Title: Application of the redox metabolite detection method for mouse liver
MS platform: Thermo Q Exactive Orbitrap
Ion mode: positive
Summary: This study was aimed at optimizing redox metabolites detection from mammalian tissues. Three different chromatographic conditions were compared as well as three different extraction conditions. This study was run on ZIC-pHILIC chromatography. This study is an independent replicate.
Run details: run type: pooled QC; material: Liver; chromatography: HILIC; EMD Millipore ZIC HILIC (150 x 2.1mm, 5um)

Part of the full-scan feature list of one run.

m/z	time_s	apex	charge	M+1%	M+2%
155.043	444	3.0e4	-	-	-
248.027	444	2.8e4	-	-	-
116.016	444	2.5e4	-	-	-
378.357	444	2.4e4	-	-	-
358.201	444	2.2e4	-	-	-
192.123	444	1.9e4	-	-	-
194.154	444	1.8e4	-	-	-
70.065	445	5.9e4	-	-	-
133.061	445	4.7e4	-	-	-
588.109	445	4.3e4	-	-	-
221.111	445	3.8e4	-	-	-
537.355	445	3.1e4	-	-	-
556.081	445	2.6e4	-	-	-
211.180	445	2.6e4	-	-	-
270.315	445	2.5e4	-	-	-
242.124	445	2.4e4	-	-	-
355.116	445	2.4e4	-	-	-
416.214	445	2.3e4	-	-	-
334.337	445	2.0e4	-	-	-
184.133	445	1.8e4	-	-	-
174.131	445	1.6e4	-	-	-
123.044	447	4.3e4	-	-	-
159.065	447	2.7e4	-	-	-
196.126	447	2.0e4	-	-	-
496.420	447	1.9e4	-	-	-
441.297	447	1.7e4	-	-	-
192.108	448	6.7e4	-	-	-
226.045	448	3.9e4	-	-	-
147.044	448	3.6e4	-	-	-
323.038	448	2.4e4	-	-	-
449.293	448	2.4e4	-	-	-
125.107	448	1.9e4	-	-	-
158.190	448	1.7e4	-	-	-
382.876	450	2.3e4	-	-	-
234.149	450	2.2e4	-	-	-
87.044	450	2.1e4	-	-	-
330.140	451	5.3e4	-	-	-
218.113	451	3.6e4	-	-	-
119.049	451	3.0e4	-	-	-
118.065	451	2.7e4	-	-	-
329.046	451	2.5e4	-	-	-
79.021	451	2.2e4	-	-	-
183.138	451	2.1e4	-	-	-
186.149	453	4.3e4	-	-	-
189.123	453	4.1e4	-	-	-
452.394	453	2.5e4	-	-	-
195.088	453	2.1e4	-	-	-
340.882	454	2.3e4	-	-	-
278.903	454	2.1e4	-	-	-
173.154	456	3.3e4	-	-	-
226.936	456	2.9e4	-	-	-
239.128	456	2.6e4	-	-	-
317.149	456	2.4e4	-	-	-
167.154	456	2.3e4	-	-	-
197.975	457	3.0e4	-	-	-
203.956	457	2.9e4	-	-	-
338.341	457	2.8e4	-	-	-
308.885	457	2.3e4	-	-	-
288.253	457	2.2e4	-	-	-
180.102	457	1.8e4	-	-	-
222.098	457	1.8e4	-	-	-
422.868	457	1.7e4	-	-	-
98.984	459	5.2e4	-	-	-
268.893	459	3.8e4	-	-	-
223.096	459	2.3e4	-	-	-
473.102	459	1.8e4	-	-	-
229.199	459	1.8e4	-	-	-
276.144	460	3.9e4	-	-	-
226.097	460	3.2e4	-	-	-
250.051	460	2.9e4	-	-	-
169.086	460	2.7e4	-	-	-
222.112	460	2.6e4	-	-	-
106.086	460	2.5e4	-	-	-
118.123	460	2.4e4	-	-	-
151.075	460	2.4e4	-	-	-
122.006	460	2.4e4	-	-	-
131.086	460	2.4e4	-	-	-
201.087	460	2.2e4	-	-	-
251.070	460	2.2e4	-	-	-
111.092	460	2.2e4	-	-	-
174.112	460	2.1e4	-	-	-
580.322	460	1.8e4	-	-	-
120.066	460	1.8e4	-	-	-
122.081	462	5.9e4	-	-	-
240.096	462	5.2e4	-	-	-
425.287	462	3.2e4	-	-	-
752.513	462	2.8e4	-	-	-
189.149	462	2.4e4	-	-	-
234.134	462	2.4e4	-	-	-
250.891	462	2.3e4	-	-	-
279.180	462	2.0e4	-	-	-
144.102	462	1.8e4	-	-	-
170.964	463	3.6e4	-	-	-
128.071	463	3.3e4	-	-	-
759.220	463	2.6e4	1	75	-
658.509	463	2.3e4	-	-	-
220.199	463	2.3e4	-	-	-
235.154	463	2.1e4	-	-	-
161.092	465	5.5e4	-	-	-
287.221	465	3.3e4	-	-	-
200.201	465	3.0e4	-	-	-
215.164	465	2.1e4	-	-	-
158.190	466	1.9e4	-	-	-
234.981	468	4.2e4	-	-	-
140.959	468	4.2e4	-	-	-
125.038	468	3.4e4	-	-	-
166.086	468	2.0e4	-	-	-
418.156	469	6.4e4	-	-	-
227.200	469	2.4e4	-	-	-
173.092	469	1.9e4	-	-	-
162.119	471	5.4e4	-	-	-
212.999	471	4.2e4	-	-	-
371.113	471	3.5e4	-	-	-
144.175	471	2.7e4	-	-	-
79.021	471	2.5e4	-	-	-
153.127	471	2.2e4	-	-	-
137.096	471	2.1e4	-	-	-
156.991	471	1.8e4	-	-	-
162.057	472	2.3e4	-	-	-
425.214	472	2.2e4	-	-	-
550.217	472	2.1e4	-	-	-
145.985	472	2.0e4	-	-	-
185.092	472	1.8e4	-	-	-
243.108	474	3.7e4	-	-	-
685.202	474	3.1e4	-	-	-
314.146	474	2.5e4	-	-	-
684.612	474	2.2e4	-	-	-
238.180	474	2.1e4	-	-	-
162.122	475	3.0e4	-	-	-
332.170	475	2.8e4	-	-	-
902.813	475	2.7e4	-	-	-
284.294	475	2.5e4	-	-	-
131.118	475	2.3e4	-	-	-
372.318	475	2.0e4	-	-	-
162.100	475	1.8e4	-	-	-
177.112	475	1.6e4	-	-	-
163.110	477	4.6e4	-	-	-
162.167	477	2.3e4	-	-	-
80.948	478	3.4e4	-	-	-
220.199	478	1.9e4	-	-	-
202.990	480	4.1e4	-	-	-
183.162	480	4.1e4	-	-	-
362.969	480	4.0e4	-	-	-
284.982	480	3.7e4	-	-	-
238.967	480	2.7e4	-	-	-
220.888	480	2.6e4	-	-	-
159.149	480	2.4e4	-	-	-
211.019	480	2.2e4	-	-	-
196.982	480	2.1e4	-	-	-
251.070	480	2.1e4	-	-	-
221.074	480	2.0e4	-	-	-
103.131	480	1.9e4	-	-	-
256.175	480	1.9e4	-	-	-
407.110	481	6.5e4	-	-	-
577.413	481	3.4e4	-	-	-
157.122	481	2.4e4	-	-	-
216.018	481	2.1e4	-	-	-
686.199	481	2.1e4	-	-	-
105.074	481	1.8e4	-	-	-
247.128	483	5.6e4	-	-	-
98.984	483	4.8e4	-	-	-
162.998	483	3.1e4	-	-	-
256.010	483	2.9e4	-	-	-
665.465	483	2.9e4	-	-	-
125.038	483	2.4e4	-	-	-
436.303	483	2.3e4	-	-	-
339.027	483	2.3e4	-	-	-
305.303	483	2.2e4	-	-	-
131.086	483	2.1e4	-	-	-
197.090	483	2.0e4	-	-	-
601.522	483	1.8e4	-	-	-
111.055	483	1.8e4	-	-	-
198.112	484	3.2e4	-	-	-
142.969	484	2.6e4	-	-	-
164.136	486	2.9e4	-	-	-
291.021	486	2.8e4	-	-	-
194.175	486	1.8e4	-	-	-
91.054	486	1.7e4	-	-	-
131.082	487	3.5e4	-	-	-
236.059	487	2.4e4	-	-	-
275.164	487	1.8e4	-	-	-
221.111	489	6.6e4	-	-	-
144.102	489	6.0e4	-	-	-
137.046	489	5.9e4	-	-	-
758.567	489	3.7e4	-	-	-
621.439	489	2.7e4	-	-	-
142.086	489	2.5e4	-	-	-
284.331	489	2.5e4	-	-	-
300.201	489	2.5e4	-	-	-
489.361	489	2.4e4	-	-	-
408.368	489	2.4e4	-	-	-
305.171	489	2.2e4	-	-	-
88.112	489	2.1e4	-	-	-
208.133	489	2.0e4	-	-	-
326.378	489	1.9e4	-	-	-
126.091	489	1.6e4	-	-	-
269.039	490	6.2e4	-	-	-
192.050	490	5.0e4	-	-	-
334.185	490	3.8e4	-	-	-
125.096	490	2.8e4	-	-	-
156.102	490	2.6e4	-	-	-
100.024	490	2.1e4	-	-	-
157.086	490	2.1e4	-	-	-
164.107	490	1.9e4	-	-	-
198.001	490	1.7e4	-	-	-
596.076	492	4.8e4	-	-	-
203.015	492	3.5e4	-	-	-
127.075	492	3.0e4	-	-	-
334.338	492	1.9e4	-	-	-
162.929	493	6.4e4	-	-	-
122.006	493	3.5e4	-	-	-
618.058	493	2.8e4	-	-	-
115.075	493	2.0e4	-	-	-
137.984	495	3.0e4	-	-	-
197.154	495	2.8e4	-	-	-
284.294	495	2.1e4	-	-	-
312.362	496	2.2e4	-	-	-
195.088	496	2.0e4	-	-	-
169.170	496	1.7e4	-	-	-
120.972	498	3.0e4	-	-	-
304.899	498	2.8e4	-	-	-
220.199	498	2.3e4	-	-	-
125.038	498	2.2e4	-	-	-
103.956	498	2.0e4	-	-	-
489.361	498	1.8e4	-	-	-
136.076	498	1.7e4	-	-	-
87.044	499	5.1e4	-	-	-
268.893	499	4.0e4	-	-	-
191.128	499	2.4e4	-	-	-
236.897	499	2.4e4	-	-	-
344.892	499	2.3e4	-	-	-
136.950	501	6.4e4	-	-	-
203.956	501	3.6e4	-	-	-
226.936	501	2.7e4	-	-	-
266.914	501	2.0e4	-	-	-
250.891	501	2.0e4	-	-	-
166.086	501	1.9e4	-	-	-
122.096	501	1.8e4	-	-	-
159.138	501	1.8e4	-	-	-
137.025	501	1.4e4	-	-	-
262.128	502	5.1e4	-	-	-
96.957	502	3.6e4	-	-	-
181.122	502	2.7e4	-	-	-
79.021	502	2.5e4	-	-	-
166.064	502	2.3e4	-	-	-
340.267	502	2.1e4	-	-	-
125.038	502	2.1e4	-	-	-
221.138	502	2.0e4	-	-	-
211.180	502	1.9e4	-	-	-
425.363	502	1.8e4	-	-	-
378.150	504	3.2e4	-	-	-
124.041	504	2.9e4	-	-	-
658.509	504	2.7e4	-	-	-
374.903	504	2.3e4	-	-	-
170.118	504	2.2e4	-	-	-
141.066	504	2.2e4	-	-	-
344.088	504	2.2e4	-	-	-
340.882	504	2.2e4	-	-	-
99.055	504	2.1e4	-	-	-
212.164	504	2.0e4	-	-	-
168.946	505	6.5e4	-	-	-
322.106	505	6.4e4	-	-	-
274.910	505	5.1e4	-	-	-
308.885	505	2.5e4	-	-	-
180.102	505	2.0e4	-	-	-
832.239	505	1.8e4	-	-	-
205.137	505	1.7e4	-	-	-
197.008	505	1.5e4	-	-	-
180.044	507	3.3e4	-	-	-
239.128	507	2.6e4	-	-	-
96.044	507	1.8e4	-	-	-
180.159	508	3.0e4	-	-	-
141.139	508	3.0e4	-	-	-
203.223	508	1.9e4	-	-	-
550.217	508	1.9e4	-	-	-
127.112	510	2.4e4	-	-	-
116.016	510	2.0e4	-	-	-
223.096	510	1.5e4	-	-	-
125.038	511	2.7e4	-	-	-
153.127	511	2.6e4	-	-	-
425.214	511	2.3e4	-	-	-
134.081	511	2.2e4	-	-	-
270.217	511	2.1e4	-	-	-
354.124	511	1.7e4	-	-	-
263.011	513	4.7e4	-	-	-
413.266	513	4.1e4	-	-	-
263.073	513	3.0e4	-	-	-
174.087	513	2.9e4	-	-	-
406.985	513	2.9e4	-	-	-
275.005	513	2.3e4	-	-	-
395.276	513	2.1e4	-	-	-
452.394	513	1.6e4	-	-	-
202.960	514	4.7e4	-	-	-
204.993	514	3.1e4	-	-	-
405.097	514	2.8e4	-	-	-
251.070	514	2.4e4	-	-	-
176.128	514	1.8e4	-	-	-
222.005	516	6.5e4	-	-	-
220.971	516	4.0e4	-	-	-
186.983	516	3.8e4	-	-	-
225.022	516	1.8e4	-	-	-
178.131	517	2.9e4	-	-	-
184.073	517	2.3e4	-	-	-
202.068	519	4.3e4	-	-	-
457.157	519	3.8e4	-	-	-
164.029	519	3.6e4	-	-	-
245.082	519	3.4e4	-	-	-
131.118	519	2.8e4	-	-	-
169.086	519	2.7e4	-	-	-
364.342	519	2.0e4	-	-	-
157.028	519	1.9e4	-	-	-
216.066	520	4.5e4	-	-	-
166.107	520	3.1e4	-	-	-
125.107	520	2.7e4	-	-	-
326.378	520	2.6e4	-	-	-
354.285	520	2.5e4	-	-	-
131.086	520	2.3e4	-	-	-
399.080	522	4.4e4	-	-	-
415.075	522	4.1e4	-	-	-
464.143	522	3.4e4	-	-	-
225.034	522	3.2e4	-	-	-
333.105	522	3.1e4	-	-	-
219.017	522	3.0e4	-	-	-
421.014	522	2.9e4	-	-	-
403.014	522	2.7e4	-	-	-
448.349	522	2.5e4	-	-	-
238.180	522	2.3e4	-	-	-
301.074	522	2.2e4	-	-	-
301.020	522	2.0e4	-	-	-
126.103	522	1.9e4	-	-	-
165.001	524	5.6e4	-	-	-
316.188	524	5.3e4	-	-	-
573.077	524	4.4e4	-	-	-
339.059	524	4.0e4	-	-	-
124.024	524	3.4e4	-	-	-
731.109	524	3.1e4	-	-	-
221.063	524	2.8e4	-	-	-
393.024	524	2.6e4	-	-	-
234.134	524	2.5e4	-	-	-
203.223	524	2.3e4	-	-	-
399.098	524	2.3e4	-	-	-
688.113	525	5.5e4	-	-	-
156.069	525	5.5e4	-	-	-
187.070	525	4.7e4	-	-	-
557.100	525	3.8e4	-	-	-
425.287	525	3.6e4	-	-	-
509.323	525	3.1e4	-	-	-
167.154	525	2.8e4	-	-	-
188.176	525	2.5e4	-	-	-
163.112	525	2.1e4	-	-	-
193.095	527	5.7e4	-	-	-
709.128	527	4.1e4	-	-	-
142.035	527	3.3e4	-	-	-
200.023	527	3.1e4	-	-	-
535.265	527	3.0e4	-	-	-
109.101	527	3.0e4	-	-	-
253.023	527	2.9e4	-	-	-
339.131	527	2.5e4	-	-	-
192.050	527	2.5e4	-	-	-
170.117	527	2.3e4	-	-	-
549.413	528	5.5e4	-	-	-
156.083	528	4.5e4	-	-	-
557.246	528	4.3e4	-	-	-
74.060	528	3.9e4	-	-	-
154.134	528	3.7e4	-	-	-
98.975	528	2.4e4	-	-	-
182.165	528	1.8e4	-	-	-
242.985	530	6.4e4	-	-	-
291.138	530	5.1e4	-	-	-
154.059	530	4.7e4	-	-	-
184.045	530	4.0e4	-	-	-
156.085	530	3.9e4	-	-	-
385.003	530	3.2e4	-	-	-
687.144	530	2.9e4	-	-	-
323.000	530	2.9e4	-	-	-
381.297	530	2.6e4	-	-	-
124.041	530	2.5e4	-	-	-
143.081	530	2.5e4	-	-	-
164.136	530	2.2e4	-	-	-
535.119	531	5.1e4	-	-	-
401.214	531	3.5e4	-	-	-
136.076	531	2.5e4	-	-	-
344.146	533	6.5e4	-	-	-
575.112	533	5.4e4	-	-	-
118.079	533	4.6e4	-	-	-
236.977	533	4.3e4	-	-	-
386.146	533	3.7e4	-	-	-
185.117	533	2.6e4	-	-	-
759.219	533	2.6e4	-	-	-
397.022	534	3.9e4	-	-	-
413.000	534	3.7e4	-	-	-
188.129	534	3.4e4	-	-	-
111.055	534	2.5e4	-	-	-
210.089	534	2.3e4	-	-	-
350.180	536	6.7e4	-	-	-
571.081	536	6.5e4	-	-	-
390.105	536	5.7e4	-	-	-
367.999	536	4.4e4	-	-	-
246.090	537	5.7e4	-	-	-
392.034	537	5.6e4	-	-	-
